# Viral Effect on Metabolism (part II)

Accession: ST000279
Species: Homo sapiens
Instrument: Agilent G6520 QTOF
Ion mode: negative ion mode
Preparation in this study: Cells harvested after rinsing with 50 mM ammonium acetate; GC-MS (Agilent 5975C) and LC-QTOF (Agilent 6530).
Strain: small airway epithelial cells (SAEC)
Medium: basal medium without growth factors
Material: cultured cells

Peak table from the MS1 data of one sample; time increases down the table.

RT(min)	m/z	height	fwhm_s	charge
2.65	845.946	7.4e2	9	-
2.65	390.813	7.4e2	19	-
2.66	194.983	1.3e3	21	-
2.66	255.081	9.0e2	17	-
2.66	419.245	7.6e2	9	-
2.68	263.045	1.6e3	12	-
2.70	307.014	1.3e3	13	-
2.70	395.264	8.4e2	12	-
2.71	248.055	1.2e3	18	-
2.71	257.046	8.1e2	14	-
2.76	630.959	7.9e2	23	-
2.78	447.271	1.1e3	33	-
2.78	908.054	9.7e2	31	-
2.78	116.997	8.6e2	15	-
2.81	135.971	1.4e3	46	-
2.81	339.200	1.3e3	24	-
2.81	257.239	9.1e2	33	-
2.81	386.816	8.6e2	21	-
2.81	255.378	8.3e2	31	-
2.83	202.050	8.9e2	10	-
2.85	61.989	1.5e3	24	-
2.85	258.921	1.4e3	41	-
2.86	174.058	1.1e3	19	-
2.88	215.036	1.2e3	26	-
2.88	217.004	7.9e2	15	-
2.88	282.252	7.8e2	13	-
2.90	249.975	8.7e2	18	-
2.91	691.976	8.5e2	26	-
2.93	365.264	1.7e3	57	-
2.93	245.039	1.5e3	19	-
2.93	307.010	1.0e3	11	-
2.93	220.063	9.3e2	9	-
2.93	234.048	9.3e2	13	-
2.93	291.096	8.4e2	15	-
2.95	211.064	1.4e3	27	-
2.95	199.168	1.3e3	7	-
2.95	262.073	1.1e3	28	-
2.95	354.854	9.7e2	21	-
2.95	137.028	8.6e2	24	-
2.96	335.224	1.2e3	10	-
2.96	202.054	1.1e3	29	-
2.96	287.099	8.8e2	19	-
2.96	192.069	7.7e2	23	-
2.98	248.048	1.1e3	8	-
2.98	527.321	8.1e2	8	-
2.98	119.976	8.0e2	11	-
2.98	379.080	7.4e2	19	-
3.00	439.272	1.6e3	10	1
3.00	345.089	9.6e2	20	-
3.00	242.218	7.8e2	12	-
3.01	210.922	1.4e3	22	-
3.03	194.986	1.4e3	26	-
3.03	469.281	1.3e3	13	-
3.03	289.075	9.2e2	13	-
3.03	365.108	8.1e2	8	-
3.03	297.150	7.5e2	9	-
3.05	321.209	1.5e3	8	-
3.05	257.048	1.0e3	11	-
3.05	176.929	9.0e2	5	-
3.11	132.946	1.5e3	6	-
3.11	248.064	1.4e3	4	-
3.11	262.088	1.3e3	6	-
3.11	455.282	7.7e2	6	-
3.13	258.932	9.5e2	6	-
3.13	129.102	8.9e2	6	-
3.13	286.925	7.7e2	6	-
3.15	174.070	1.3e3	6	-
3.15	530.990	1.0e3	5	-
3.15	135.980	1.0e3	5	-
3.15	94.988	8.2e2	6	-
3.16	211.075	1.5e3	5	-
3.16	208.947	1.5e3	6	-
3.16	98.959	9.1e2	5	-
3.18	315.267	1.1e3	6	-
3.18	204.925	9.5e2	6	-
3.23	212.073	9.2e2	37	-
3.25	258.920	1.2e3	17	-
3.25	186.975	9.5e2	10	-
3.26	653.299	1.3e3	8	1
3.26	257.045	1.2e3	20	-
3.26	340.203	1.2e3	6	-
3.26	210.921	1.1e3	8	-
3.26	276.049	7.5e2	11	-
3.28	248.052	1.5e3	22	-
3.28	291.100	1.2e3	25	-
3.28	351.093	1.1e3	42	-
3.28	156.952	9.6e2	5	-
3.30	194.939	1.4e3	11	-
3.30	234.046	1.0e3	7	-
3.30	262.074	1.0e3	28	-
3.30	407.274	8.0e2	9	-
3.30	944.939	7.6e2	42	-
3.30	119.975	7.5e2	13	-
3.31	165.021	1.0e3	23	-
3.31	249.973	1.0e3	7	-
3.31	386.817	1.0e3	52	-
3.31	244.983	9.1e2	9	-
3.33	188.939	1.2e3	22	-
3.33	176.928	8.0e2	24	-
3.33	144.991	7.8e2	15	-
3.33	365.113	7.7e2	6	-
3.35	354.853	1.0e3	86	-
3.38	344.982	1.6e3	44	-
3.38	432.271	1.4e3	16	-
3.38	433.291	1.2e3	13	-
3.38	194.056	1.2e3	29	-
3.38	234.049	1.1e3	55	-
3.38	192.903	1.1e3	34	-
3.38	156.954	1.1e3	7	-
3.38	447.269	1.0e3	29	-
3.40	275.104	1.5e3	21	-
3.40	432.277	1.2e3	7	-
3.40	155.947	8.7e2	29	-
3.41	211.063	1.6e3	35	-
3.41	157.029	7.8e2	15	-
3.43	339.326	1.5e3	12	1
3.43	379.081	1.2e3	15	-
3.43	186.972	1.1e3	14	-
3.43	341.028	8.9e2	30	-
3.43	908.053	8.4e2	59	-
3.43	165.025	8.2e2	11	-
3.45	194.930	1.4e3	13	-
3.45	289.073	8.8e2	34	-
3.46	287.101	9.7e2	18	-
3.46	263.106	7.7e2	12	-
3.50	132.996	1.0e3	25	-
3.51	334.146	8.0e2	12	-
3.51	363.093	7.8e2	11	-
3.53	432.262	7.6e2	15	-
3.56	269.043	1.1e3	44	-
3.56	307.011	9.9e2	24	-
3.58	202.054	1.4e3	71	-
3.58	372.107	1.1e3	19	-
3.58	780.020	8.9e2	12	-
3.58	156.949	8.8e2	11	-
3.58	305.026	8.2e2	41	-
3.60	339.203	9.4e2	9	-
3.61	188.941	1.0e3	7	-
3.61	419.239	8.4e2	18	-
3.63	220.065	1.3e3	48	-
3.63	194.938	1.3e3	8	-
3.63	276.047	7.6e2	20	-
3.63	279.232	7.5e2	14	-
3.65	116.999	1.1e3	33	-
3.65	156.987	7.8e2	8	-
3.66	352.855	8.9e2	51	-
3.66	249.975	8.0e2	22	-
3.66	581.367	7.7e2	52	1
3.68	135.971	1.3e3	46	-
3.68	297.274	1.2e3	11	-
3.68	286.909	1.1e3	13	-
3.70	322.166	1.6e3	11	-
3.71	286.101	1.7e3	5	-
3.71	447.272	8.8e2	40	-
3.73	287.097	9.4e2	10	-
3.75	174.059	1.4e3	97	-
3.75	339.198	8.1e2	14	-
3.76	291.100	1.4e3	53	-
3.78	265.145	1.3e3	11	-
3.78	271.012	9.8e2	12	-
3.80	379.080	1.2e3	43	-
3.80	165.022	1.2e3	25	-
3.80	388.815	1.0e3	127	-
3.80	509.350	7.4e2	10	-
3.81	318.148	9.0e2	25	-
3.81	195.044	8.5e2	11	-
3.81	276.051	7.8e2	44	-
3.83	284.420	8.7e2	8	-
3.85	311.170	1.3e3	11	-
3.85	171.102	1.2e3	22	-
3.85	125.008	1.2e3	44	-
3.85	580.963	8.7e2	25	-
3.85	176.928	7.7e2	11	-
3.85	432.265	7.7e2	9	-
3.85	250.031	7.6e2	8	-
3.86	433.291	1.2e3	44	-
3.86	780.028	1.1e3	167	-
3.88	212.077	7.4e2	7	-
3.90	307.016	1.0e3	5	-
3.90	334.141	9.5e2	27	-
3.90	286.913	8.7e2	47	-
3.90	342.117	8.4e2	8	-
3.90	187.097	7.7e2	23	-
3.91	132.936	1.6e3	188	-
3.91	339.203	9.5e2	22	-
3.91	233.151	8.7e2	35	-
3.93	176.983	1.6e3	114	-
3.93	297.151	7.8e2	37	-
3.95	257.047	1.1e3	17	-
3.95	265.149	1.1e3	15	-
3.96	262.073	1.3e3	50	-
3.96	282.252	1.1e3	25	-
3.96	188.938	1.0e3	27	-
4.01	156.949	1.1e3	11	-
4.03	325.184	1.6e3	37	1
4.03	271.019	1.0e3	14	-
4.03	286.909	1.0e3	34	-
4.03	212.073	9.6e2	8	-
4.03	448.265	7.8e2	25	-
4.05	480.970	1.3e3	275	-
4.05	194.906	1.3e3	11	-
4.05	116.999	8.5e2	7	-
4.05	267.233	7.7e2	9	-
4.06	430.974	1.6e3	241	-
4.06	307.016	1.1e3	5	-
4.06	119.976	1.1e3	17	-
4.08	194.056	1.4e3	42	-
4.08	210.922	1.3e3	64	-
4.08	234.999	8.8e2	55	-
4.10	174.957	1.1e3	111	-
4.10	244.985	9.1e2	49	-
4.13	351.095	1.1e3	14	-
4.13	271.014	8.7e2	5	-
4.15	307.012	1.2e3	28	-
4.15	334.142	8.3e2	42	-
4.15	312.987	7.7e2	25	-
4.16	228.207	8.5e2	8	-
4.18	132.996	1.1e3	70	-
4.18	419.239	1.0e3	24	-
4.18	287.100	9.8e2	26	-
4.18	289.070	8.9e2	12	-
4.20	941.002	7.5e2	81	-
4.21	205.159	8.9e2	77	-
4.23	119.135	1.6e3	10	-
4.25	297.241	1.2e3	26	1
4.25	185.154	9.0e2	66	-
4.25	286.048	8.0e2	16	-
4.26	257.045	1.2e3	130	-
4.26	265.149	1.1e3	19	-
4.26	363.088	8.2e2	7	-
4.28	311.168	1.5e3	32	-
4.28	156.952	9.6e2	21	-
4.28	192.903	9.6e2	57	-
4.30	258.921	1.1e3	61	-
4.31	327.014	1.1e3	29	-
4.33	351.092	9.2e2	19	-
4.33	289.074	9.0e2	48	-
4.35	234.049	1.0e3	5	-
4.38	365.108	1.0e3	59	-
4.40	248.048	1.5e3	8	-
4.40	269.244	1.4e3	24	-
4.40	354.849	9.9e2	10	-
4.40	386.817	9.6e2	26	-
4.40	212.074	9.2e2	52	-
4.40	287.095	8.1e2	10	-
4.40	447.129	7.9e2	6	-
4.40	152.036	7.5e2	53	-
4.41	186.974	1.3e3	20	-
4.41	137.028	8.1e2	24	-
4.41	607.382	7.8e2	75	-
4.41	242.174	7.6e2	12	-
4.43	114.927	7.9e2	34	-
4.45	210.926	9.7e2	14	-
4.46	192.070	1.1e3	21	-
4.46	157.031	7.4e2	17	-
4.48	250.032	8.0e2	20	-
4.48	294.985	7.8e2	6	-
4.50	134.973	1.1e3	100	-
4.50	352.855	1.1e3	77	-
4.51	265.147	1.3e3	55	-
4.51	882.997	7.9e2	44	-
4.53	344.983	1.3e3	33	-
4.53	315.248	9.5e2	21	-
4.55	255.028	1.6e3	13	-
4.56	363.089	7.4e2	7	-
4.60	365.110	9.3e2	9	-
4.60	235.003	8.6e2	9	-
4.61	341.026	1.3e3	72	-
4.63	262.073	1.2e3	239	-
4.63	345.088	1.1e3	87	-
4.63	305.028	8.9e2	14	-
4.65	744.952	1.7e3	317	-
4.65	156.947	1.0e3	8	-
4.66	213.184	1.4e3	19	-
4.66	119.135	1.3e3	25	-
4.66	220.065	1.2e3	45	-
4.66	312.986	8.1e2	18	-
4.68	530.964	1.2e3	122	-
4.68	447.270	1.1e3	75	-
4.68	144.991	7.8e2	10	-
4.70	414.251	8.0e2	38	-
4.70	205.157	7.5e2	14	-
4.73	271.012	1.2e3	14	-
4.73	341.023	1.1e3	17	-
4.75	125.008	1.5e3	25	-
4.75	956.975	1.3e3	123	-
4.75	984.995	1.1e3	89	-
4.75	448.266	7.9e2	20	-
4.76	347.012	1.2e3	37	-
4.76	345.087	1.1e3	13	-
4.76	305.022	8.2e2	13	-
4.76	237.085	8.1e2	7	-
4.76	419.235	7.7e2	23	-
4.76	250.031	7.4e2	4	-
4.78	365.264	1.4e3	82	-
4.78	200.173	1.3e3	14	-
4.78	234.047	1.1e3	18	-
4.78	291.100	8.6e2	14	-
4.80	325.184	1.3e3	55	-
4.80	265.029	1.1e3	18	-
4.80	318.148	8.8e2	33	-
4.81	276.049	9.5e2	51	-
4.85	194.937	1.3e3	9	-
4.85	286.913	1.1e3	37	-
4.86	251.131	9.5e2	11	-
4.88	386.818	9.5e2	77	-
4.88	263.103	9.4e2	6	-
4.88	354.852	7.8e2	16	-
4.90	294.982	8.2e2	27	-
4.90	127.001	7.5e2	111	-
4.91	339.199	1.1e3	44	-
4.93	248.049	1.3e3	17	-
4.93	432.260	8.2e2	47	-
4.95	285.178	1.7e3	12	-
4.95	116.998	1.1e3	60	-
4.95	341.029	9.4e2	17	-
4.95	287.100	8.9e2	47	-
4.96	258.919	9.4e2	7	-
4.98	311.169	1.4e3	75	-
5.00	297.174	8.5e2	11	-
5.01	132.998	1.2e3	25	-
5.01	244.984	8.6e2	16	-
5.03	156.950	1.1e3	29	-
5.03	186.973	8.7e2	31	-
5.03	312.985	7.7e2	21	-
5.05	250.037	8.5e2	10	-
5.06	261.123	8.5e2	32	-
5.06	254.138	8.0e2	33	-
5.06	730.956	7.6e2	37	-
5.08	248.052	1.4e3	9	-
5.10	217.002	7.4e2	12	-
5.11	194.938	1.2e3	5	-
5.11	185.154	1.2e3	57	-
5.11	129.090	1.1e3	17	-
5.13	194.905	1.0e3	8	-
5.15	607.382	7.9e2	41	-
5.15	334.143	7.6e2	42	-
5.16	327.013	1.2e3	36	-
5.16	345.087	1.2e3	60	-
5.16	258.923	9.2e2	13	-
5.16	416.267	8.6e2	112	-
5.18	249.975	8.8e2	12	-
5.18	287.103	7.9e2	18	-
5.20	165.020	1.2e3	25	-
5.20	210.920	1.1e3	8	-
5.20	347.010	1.1e3	47	-
5.21	292.982	7.5e2	7	-
5.21	354.850	7.4e2	16	-
5.23	234.048	1.1e3	35	-
5.25	220.066	1.2e3	87	-
5.25	258.919	1.1e3	7	-
5.25	251.023	9.1e2	12	-
5.28	192.070	1.2e3	34	-
5.28	407.275	8.7e2	33	-
5.28	807.989	7.6e2	86	-
5.30	119.976	1.2e3	25	-
5.30	313.180	9.1e2	23	-
5.30	318.145	8.6e2	21	-
5.31	327.017	1.1e3	14	-
5.33	347.013	9.5e2	14	-
5.35	530.968	7.9e2	6	-
5.38	265.026	1.2e3	27	-
5.38	132.995	1.1e3	82	-
5.40	544.964	1.6e3	371	-
5.40	202.054	1.6e3	259	-
5.40	327.011	1.2e3	7	-
5.40	215.038	1.2e3	5	-
5.40	345.091	1.1e3	13	-
5.40	263.101	8.8e2	21	-
5.40	261.127	7.4e2	12	-
5.41	210.923	1.1e3	17	-
5.43	269.043	1.4e3	70	-
5.43	580.962	8.1e2	85	1
5.45	291.103	9.9e2	40	-
5.45	249.972	8.4e2	11	-
5.46	194.905	1.5e3	19	-
5.46	344.985	1.3e3	25	-
5.46	607.387	8.3e2	19	-
5.46	217.004	7.6e2	22	-
5.48	173.957	1.5e3	246	-
5.48	121.027	1.2e3	12	-
5.48	174.955	1.2e3	29	-
5.48	250.033	7.7e2	15	-
5.50	138.020	1.5e3	24	-
5.51	351.093	1.1e3	64	-
5.51	186.973	1.1e3	20	-
5.53	388.817	8.3e2	15	-
5.55	194.928	1.4e3	14	-
5.55	433.293	1.4e3	74	-
5.55	188.939	1.4e3	107	-
5.55	119.136	1.4e3	34	-
5.55	291.099	1.0e3	23	-
5.55	341.029	1.0e3	11	-
5.55	287.101	1.0e3	53	-
5.56	248.051	1.6e3	17	-
5.56	257.237	7.9e2	97	-
5.58	196.996	7.4e2	5	-
5.60	365.263	1.4e3	15	-
5.60	416.266	8.0e2	16	-
5.60	271.164	7.4e2	11	-
